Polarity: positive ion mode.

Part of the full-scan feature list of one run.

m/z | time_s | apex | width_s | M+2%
145.961 | 822 | 2.4e1 | 6 | -
466.277 | 822 | 2.1e1 | 3 | -
142.993 | 822 | 1.6e1 | 4 | -
140.968 | 823 | 1.5e1 | 5 | -
109.523 | 823 | 5.1e0 | 4 | -
112.523 | 823 | 3.2e1 | 14 | -
241.897 | 823 | 2.8e1 | 9 | -
751.493 | 824 | 9.1e0 | 4 | -
435.249 | 824 | 7.1e0 | 6 | -
158.965 | 825 | 1.1e1 | 5 | -
110.524 | 825 | 6.1e0 | 4 | -
245.892 | 825 | 1.7e1 | 4 | -
178.999 | 825 | 1.1e1 | 4 | -
182.197 | 825 | 8.1e0 | 4 | -
102.512 | 825 | 6.1e0 | 6 | -
140.998 | 826 | 3.8e1 | 8 | -
110.023 | 826 | 2.2e1 | 19 | -
141.991 | 827 | 3.3e1 | 3 | -
154.971 | 827 | 1.3e1 | 2 | -
128.953 | 828 | 6.1e0 | 3 | -
115.971 | 828 | 2.9e1 | 27 | -
337.284 | 828 | 2.1e1 | 5 | -
108.966 | 829 | 5.1e0 | 6 | -
186.987 | 829 | 3.5e1 | 5 | -
142.990 | 829 | 1.6e1 | 6 | -
137.969 | 829 | 1.2e1 | 3 | -
112.521 | 830 | 3.6e1 | 8 | -
142.999 | 830 | 1.9e1 | 4 | -
138.983 | 830 | 1.3e1 | 5 | -
243.894 | 831 | 4.5e1 | 30 | -
245.886 | 831 | 2.0e1 | 7 | -
526.434 | 831 | 6.3e0 | 3 | -
112.967 | 831 | 6.1e0 | 6 | -
144.995 | 832 | 1.2e1 | 5 | -
417.251 | 832 | 1.1e1 | 5 | -
101.513 | 833 | 1.8e1 | 14 | -
183.969 | 833 | 8.1e0 | 7 | -
102.512 | 833 | 6.1e0 | 3 | -
102.093 | 833 | 7.1e0 | 8 | -
101.072 | 834 | 2.1e1 | 2 | -
614.484 | 834 | 7.1e0 | 4 | -
144.986 | 834 | 1.0e1 | 3 | -
114.018 | 835 | 7.4e0 | 7 | -
286.922 | 835 | 1.5e1 | 4 | -
141.962 | 836 | 3.4e1 | 4 | -
284.922 | 836 | 1.8e1 | 5 | -
702.556 | 836 | 1.2e1 | 6 | -
178.994 | 836 | 9.1e0 | 5 | -
186.984 | 836 | 3.6e1 | 5 | -
223.997 | 836 | 2.9e1 | 4 | -
707.504 | 836 | 1.0e1 | 4 | -
258.907 | 836 | 9.1e0 | 3 | -
659.518 | 836 | 6.1e0 | 5 | -
158.971 | 837 | 1.5e1 | 7 | -
156.995 | 837 | 1.2e1 | 6 | -
128.958 | 837 | 7.1e0 | 6 | -
703.568 | 837 | 6.1e0 | 4 | -
182.971 | 837 | 4.4e1 | 19 | -
113.019 | 837 | 3.4e1 | 53 | -
102.131 | 837 | 1.1e1 | 12 | -
243.891 | 838 | 4.5e1 | 5 | -
147.961 | 838 | 7.1e0 | 4 | -
153.977 | 838 | 6.4e0 | 4 | -
575.426 | 839 | 7.1e0 | 4 | -
103.960 | 839 | 6.1e0 | 3 | -
145.962 | 840 | 2.7e1 | 11 | -
272.890 | 840 | 7.1e0 | 5 | -
165.994 | 840 | 1.9e1 | 9 | -
355.292 | 840 | 6.1e0 | 6 | -
101.072 | 842 | 2.1e1 | 4 | -
487.382 | 842 | 7.1e0 | 4 | -
620.626 | 842 | 6.1e0 | 4 | -
285.923 | 842 | 6.1e0 | 5 | -
270.603 | 843 | 1.6e1 | 5 | -
619.447 | 843 | 1.0e1 | 3 | -
128.953 | 843 | 9.1e0 | 6 | -
146.976 | 843 | 5.9e0 | 5 | -
186.988 | 843 | 3.4e1 | 8 | -
138.987 | 843 | 1.2e1 | 8 | -
142.993 | 844 | 2.3e1 | 11 | -
110.023 | 844 | 1.9e1 | 24 | -
241.899 | 844 | 2.0e1 | 8 | -
114.018 | 844 | 1.2e1 | 6 | -
178.989 | 844 | 8.1e0 | 5 | -
639.145 | 845 | 2.4e1 | 5 | -
506.259 | 845 | 1.3e1 | 6 | -
286.910 | 845 | 1.1e1 | 4 | -
640.140 | 845 | 1.1e1 | 3 | -
538.196 | 845 | 8.1e0 | 11 | -
101.075 | 845 | 2.5e1 | 21 | -
467.265 | 845 | 1.6e1 | 6 | -
399.312 | 845 | 1.0e1 | 8 | -
290.624 | 846 | 1.5e1 | 3 | -
449.273 | 846 | 1.5e1 | 2 | -
352.343 | 846 | 1.2e1 | 6 | -
550.560 | 846 | 7.9e0 | 3 | -
243.887 | 847 | 4.2e1 | 3 | -
279.241 | 847 | 3.8e1 | 6 | -
102.099 | 847 | 7.8e0 | 4 | -
149.031 | 847 | 7.1e0 | 5 | -
117.967 | 847 | 1.2e1 | 3 | -
114.021 | 847 | 1.1e1 | 10 | -
100.957 | 847 | 7.1e0 | 6 | -
541.205 | 848 | 3.0e1 | 6 | -
312.266 | 848 | 1.8e1 | 8 | -
156.993 | 848 | 1.4e1 | 3 | -
142.997 | 849 | 2.1e1 | 24 | -
137.970 | 849 | 9.5e0 | 6 | -
703.551 | 849 | 9.1e0 | 4 | -
182.203 | 849 | 8.1e0 | 4 | -
223.995 | 850 | 3.1e1 | 7 | -
482.415 | 850 | 1.4e1 | 3 | -
927.266 | 850 | 5.1e0 | 3 | -
483.289 | 851 | 3.5e1 | 9 | -
531.411 | 851 | 1.9e1 | 3 | -
542.218 | 852 | 1.3e1 | 12 | -
270.606 | 852 | 2.3e1 | 9 | -
100.015 | 852 | 2.0e1 | 9 | -
158.992 | 852 | 6.2e0 | 3 | -
608.603 | 853 | 8.1e0 | 7 | -
632.609 | 853 | 6.1e0 | 6 | -
508.495 | 853 | 6.1e0 | 5 | -
243.893 | 854 | 4.4e1 | 4 | -
290.616 | 854 | 2.6e1 | 3 | -
467.287 | 854 | 2.2e1 | 5 | -
570.479 | 854 | 1.7e1 | 6 | -
685.134 | 854 | 1.3e1 | 6 | -
149.026 | 854 | 9.1e0 | 3 | -
566.569 | 854 | 8.1e0 | 5 | -
711.474 | 854 | 1.8e1 | 3 | -
685.152 | 854 | 1.1e1 | 6 | -
167.989 | 854 | 6.1e0 | 4 | -
271.105 | 855 | 4.3e1 | 17 | -
186.986 | 855 | 3.3e1 | 8 | -
531.403 | 855 | 2.9e1 | 5 | -
536.200 | 855 | 1.4e1 | 4 | -
552.550 | 855 | 1.2e1 | 4 | -
702.522 | 855 | 6.7e0 | 4 | -
492.456 | 856 | 9.1e0 | 3 | -
715.238 | 856 | 7.1e0 | 4 | -
377.347 | 856 | 5.1e0 | 3 | -
483.282 | 857 | 3.0e1 | 4 | -
580.206 | 857 | 7.1e0 | 5 | -
102.091 | 857 | 6.1e0 | 6 | -
140.999 | 858 | 4.1e1 | 5 | -
145.959 | 858 | 2.7e1 | 16 | -
115.971 | 858 | 2.1e1 | 8 | -
290.622 | 858 | 2.2e1 | 7 | -
487.377 | 858 | 1.4e1 | 4 | -
443.336 | 858 | 1.3e1 | 3 | -
484.281 | 858 | 1.1e1 | 4 | -
183.977 | 858 | 9.1e0 | 6 | -
312.265 | 859 | 2.2e1 | 5 | -
256.923 | 859 | 1.1e1 | 4 | -
142.994 | 859 | 2.1e1 | 8 | -
101.510 | 859 | 1.6e1 | 9 | -
540.547 | 859 | 1.3e1 | 4 | -
624.673 | 859 | 9.1e0 | 3 | -
292.624 | 859 | 8.1e0 | 4 | -
101.970 | 860 | 7.1e0 | 6 | -
648.638 | 860 | 6.1e0 | 4 | -
640.153 | 860 | 1.0e1 | 4 | -
449.273 | 861 | 3.2e1 | 4 | -
507.278 | 861 | 2.5e1 | 10 | -
102.098 | 861 | 9.8e0 | 3 | -
149.024 | 861 | 7.1e0 | 7 | -
137.971 | 862 | 1.3e1 | 5 | -
576.565 | 862 | 1.1e1 | 5 | -
153.963 | 862 | 5.1e0 | 4 | -
302.985 | 862 | 3.4e1 | 6 | -
485.300 | 862 | 2.8e1 | 5 | -
101.077 | 862 | 2.2e1 | 8 | -
100.014 | 862 | 1.8e1 | 10 | -
154.972 | 862 | 1.4e1 | 4 | -
684.161 | 862 | 8.1e0 | 4 | -
186.984 | 863 | 2.1e1 | 4 | -
678.695 | 863 | 9.1e0 | 4 | -
141.003 | 864 | 3.4e1 | 4 | -
223.995 | 864 | 2.8e1 | 2 | -
566.578 | 864 | 1.3e1 | 4 | -
590.572 | 864 | 1.1e1 | 4 | -
302.990 | 865 | 3.0e1 | 6 | -
115.967 | 865 | 2.7e1 | 6 | -
101.507 | 865 | 9.3e0 | 5 | -
125.974 | 865 | 9.1e0 | 5 | -
965.560 | 865 | 8.1e0 | 4 | -
449.280 | 865 | 3.3e1 | 7 | -
271.104 | 865 | 2.7e1 | 11 | -
578.205 | 865 | 1.7e1 | 8 | -
117.962 | 865 | 1.0e1 | 6 | -
660.649 | 865 | 8.1e0 | 5 | -
186.987 | 866 | 3.3e1 | 16 | -
507.286 | 866 | 2.7e1 | 4 | -
165.994 | 866 | 1.7e1 | 6 | -
185.990 | 866 | 8.1e0 | 6 | -
408.371 | 866 | 7.1e0 | 4 | -
643.120 | 866 | 9.1e0 | 4 | -
102.093 | 867 | 1.2e1 | 3 | -
141.000 | 867 | 4.0e1 | 7 | -
144.989 | 867 | 1.5e1 | 4 | -
508.265 | 867 | 9.1e0 | 4 | -
355.290 | 867 | 9.1e0 | 3 | -
242.892 | 867 | 5.1e0 | 7 | -
182.969 | 868 | 4.3e1 | 2 | -
314.289 | 868 | 3.0e1 | 5 | -
142.998 | 868 | 1.8e1 | 2 | -
548.539 | 868 | 1.0e1 | 6 | -
510.426 | 868 | 1.0e1 | 3 | -
378.368 | 868 | 9.1e0 | 4 | -
608.630 | 868 | 8.1e0 | 6 | -
494.489 | 868 | 8.1e0 | 8 | -
156.997 | 868 | 6.1e0 | 5 | -
485.299 | 869 | 2.5e1 | 6 | -
640.132 | 869 | 1.5e1 | 4 | -
552.545 | 869 | 1.2e1 | 3 | -
602.567 | 869 | 5.4e0 | 4 | -
185.994 | 869 | 8.1e0 | 4 | -
141.981 | 870 | 4.4e1 | 5 | -
467.286 | 870 | 4.2e1 | 10 | -
620.627 | 870 | 1.0e1 | 4 | -
300.987 | 870 | 7.1e0 | 4 | -
652.672 | 870 | 6.0e0 | 3 | -
565.574 | 870 | 5.1e0 | 4 | -
284.917 | 871 | 2.3e1 | 5 | -
542.204 | 871 | 2.0e1 | 13 | -
466.434 | 871 | 2.0e1 | 13 | -
113.968 | 871 | 1.2e1 | 5 | -
155.011 | 871 | 7.1e0 | 4 | -
650.670 | 871 | 8.1e0 | 3 | -
632.620 | 871 | 7.7e0 | 7 | -
114.020 | 872 | 1.2e1 | 8 | -
562.529 | 872 | 8.1e0 | 4 | -
291.116 | 872 | 6.8e0 | 5 | -
141.003 | 872 | 3.5e1 | 3 | -
117.962 | 872 | 1.7e1 | 6 | -
538.199 | 872 | 9.1e0 | 6 | -
245.885 | 873 | 2.5e1 | 6 | -
312.282 | 873 | 1.5e1 | 5 | -
271.599 | 873 | 8.1e0 | 3 | -
578.565 | 873 | 1.0e1 | 9 | -
102.096 | 873 | 1.0e1 | 3 | -
144.984 | 874 | 2.0e1 | 8 | -
480.456 | 874 | 2.1e1 | 7 | -
101.513 | 874 | 1.4e1 | 12 | -
537.199 | 874 | 1.2e1 | 3 | -
967.569 | 874 | 1.0e1 | 5 | -
115.970 | 875 | 2.7e1 | 12 | -
507.475 | 875 | 9.3e0 | 4 | -
482.466 | 875 | 1.6e1 | 3 | -
687.155 | 875 | 1.5e1 | 5 | -
290.616 | 875 | 1.5e1 | 4 | -
101.015 | 875 | 8.6e0 | 7 | -
185.991 | 875 | 6.1e0 | 4 | -
102.091 | 875 | 5.9e0 | 4 | -
302.987 | 876 | 2.7e1 | 10 | -
483.278 | 876 | 2.3e1 | 7 | -
532.484 | 876 | 9.1e0 | 7 | -
526.556 | 876 | 6.2e0 | 3 | -
101.077 | 876 | 2.5e1 | 12 | -
433.239 | 876 | 1.2e1 | 12 | -
140.997 | 877 | 4.3e1 | 12 | -
113.971 | 877 | 1.5e1 | 3 | -
270.601 | 877 | 1.2e1 | 4 | -
593.603 | 877 | 7.1e0 | 4 | -
581.597 | 877 | 7.1e0 | 3 | -
605.608 | 877 | 6.1e0 | 4 | -
256.271 | 877 | 4.3e1 | 6 | -
639.143 | 877 | 2.4e1 | 7 | -
607.609 | 877 | 8.1e0 | 8 | -
110.023 | 878 | 1.6e1 | 15 | -
543.209 | 878 | 1.5e1 | 4 | -
498.526 | 878 | 9.1e0 | 4 | -
113.021 | 878 | 2.9e1 | 3 | -
466.446 | 878 | 1.8e1 | 5 | -
641.138 | 878 | 1.5e1 | 3 | -
636.646 | 878 | 1.1e1 | 3 | -
538.211 | 878 | 8.9e0 | 4 | -
245.890 | 879 | 3.5e1 | 4 | -
485.287 | 879 | 1.8e1 | 4 | -
490.463 | 879 | 1.2e1 | 4 | -
344.015 | 879 | 6.1e0 | 6 | -
178.997 | 879 | 9.7e0 | 4 | -
659.305 | 880 | 2.6e1 | 3 | -
494.489 | 880 | 1.5e1 | 2 | -
640.143 | 880 | 1.1e1 | 3 | -
646.630 | 880 | 8.1e0 | 5 | -
154.976 | 880 | 9.1e0 | 3 | -
138.982 | 881 | 1.0e1 | 10 | -
183.971 | 881 | 8.1e0 | 3 | -
660.669 | 881 | 8.1e0 | 6 | -
101.965 | 881 | 6.8e0 | 3 | -
466.279 | 881 | 4.6e1 | 11 | -
541.213 | 881 | 4.5e1 | 11 | -
101.073 | 881 | 3.0e1 | 24 | -
271.109 | 881 | 2.5e1 | 5 | -
142.994 | 881 | 2.3e1 | 17 | -
117.962 | 881 | 1.3e1 | 4 | -
101.012 | 882 | 8.9e0 | 4 | -
607.602 | 882 | 8.1e0 | 4 | -
567.594 | 882 | 8.1e0 | 4 | -
486.307 | 882 | 7.1e0 | 4 | -
271.104 | 882 | 2.3e1 | 7 | -
553.556 | 882 | 8.1e0 | 4 | -
112.113 | 882 | 7.1e0 | 3 | -
649.670 | 882 | 5.1e0 | 4 | -
223.994 | 883 | 3.4e1 | 9 | -
140.958 | 883 | 8.7e0 | 4 | -
492.460 | 883 | 1.5e1 | 3 | -
137.966 | 883 | 8.1e0 | 9 | -
600.582 | 884 | 6.4e0 | 4 | -
619.606 | 884 | 6.1e0 | 4 | -
186.990 | 884 | 2.8e1 | 8 | -
506.481 | 884 | 1.6e1 | 2 | -
520.508 | 884 | 1.5e1 | 5 | -
555.587 | 884 | 6.1e0 | 2 | -
145.963 | 885 | 3.0e1 | 18 | -
101.512 | 885 | 1.2e1 | 8 | -
548.531 | 885 | 1.5e1 | 4 | -
590.575 | 885 | 1.5e1 | 3 | -
100.964 | 885 | 1.3e1 | 4 | -
244.895 | 885 | 1.1e1 | 4 | -
678.691 | 885 | 7.1e0 | 6 | -
561.521 | 885 | 6.1e0 | 4 | -
141.985 | 886 | 4.4e1 | 3 | -
595.607 | 886 | 1.3e1 | 5 | -
539.207 | 886 | 4.6e1 | 10 | -
483.275 | 886 | 1.5e1 | 5 | -
313.912 | 886 | 1.1e1 | 5 | -
639.121 | 887 | 1.3e1 | 5 | -
102.093 | 887 | 6.1e0 | 5 | -
602.584 | 887 | 1.1e1 | 5 | -
560.516 | 887 | 1.1e1 | 3 | -
535.518 | 887 | 1.0e1 | 4 | -
685.150 | 887 | 9.4e0 | 6 | -
115.968 | 888 | 2.4e1 | 9 | -
524.525 | 888 | 2.3e1 | 5 | -
466.442 | 888 | 2.0e1 | 5 | -
540.203 | 888 | 1.3e1 | 3 | -
507.277 | 888 | 2.7e1 | 4 | -
565.539 | 888 | 9.1e0 | 5 | -
619.614 | 888 | 7.6e0 | 4 | -
286.916 | 889 | 1.7e1 | 6 | -
103.963 | 889 | 7.1e0 | 7 | -
534.500 | 889 | 1.8e1 | 3 | -
138.990 | 889 | 1.7e1 | 4 | -
494.817 | 890 | 1.2e1 | 6 | -
270.102 | 890 | 2.1e1 | 6 | -
506.487 | 890 | 1.6e1 | 6 | -
581.599 | 890 | 1.2e1 | 4 | -
614.585 | 890 | 1.1e1 | 2 | -
582.232 | 890 | 8.1e0 | 4 | -
509.515 | 890 | 7.1e0 | 5 | -
290.617 | 891 | 8.1e0 | 6 | -
140.478 | 891 | 7.1e0 | 4 | -
467.287 | 891 | 2.3e1 | 5 | -
508.497 | 891 | 2.1e1 | 8 | -
584.488 | 891 | 6.1e0 | 5 | -
596.616 | 892 | 1.7e1 | 4 | -
606.615 | 892 | 1.6e1 | 7 | -
125.971 | 892 | 9.1e0 | 6 | -
508.271 | 892 | 7.6e0 | 5 | -
111.887 | 892 | 7.1e0 | 5 | -
522.517 | 892 | 1.9e1 | 5 | -
580.589 | 892 | 1.9e1 | 13 | -
466.269 | 892 | 1.7e1 | 3 | -
449.268 | 892 | 1.3e1 | 4 | -
642.598 | 892 | 1.1e1 | 3 | -
338.348 | 893 | 1.2e1 | 4 | -
183.967 | 893 | 1.0e1 | 9 | -
100.013 | 893 | 2.8e1 | 5 | -
582.596 | 893 | 2.4e1 | 4 | -
562.525 | 893 | 1.8e1 | 4 | -
565.554 | 893 | 9.8e0 | 4 | -
544.218 | 893 | 8.1e0 | 6 | -
676.699 | 893 | 8.1e0 | 4 | -
596.616 | 894 | 1.7e1 | 4 | -
103.958 | 894 | 9.0e0 | 4 | -
482.483 | 894 | 2.3e1 | 4 | -
496.501 | 894 | 2.0e1 | 5 | -
572.529 | 894 | 1.1e1 | 4 | -
607.621 | 894 | 8.1e0 | 6 | -
354.934 | 894 | 8.1e0 | 4 | -
186.987 | 895 | 4.0e1 | 4 | -
548.504 | 895 | 1.9e1 | 4 | -
632.627 | 895 | 1.9e1 | 4 | -
113.523 | 895 | 1.2e1 | 9 | -
668.618 | 895 | 7.6e0 | 4 | -
245.888 | 896 | 3.9e1 | 4 | -
660.648 | 896 | 2.0e1 | 10 | -
543.212 | 896 | 1.7e1 | 3 | -
468.470 | 896 | 1.3e1 | 10 | -
452.437 | 896 | 1.0e1 | 4 | -
101.076 | 896 | 4.0e1 | 13 | -
546.512 | 896 | 2.1e1 | 7 | -
649.645 | 896 | 1.0e1 | 3 | -
550.548 | 897 | 2.3e1 | 4 | -
574.538 | 897 | 1.5e1 | 15 | -
593.606 | 897 | 1.0e1 | 4 | -
494.478 | 897 | 1.8e1 | 8 | -
586.556 | 897 | 1.2e1 | 4 | -
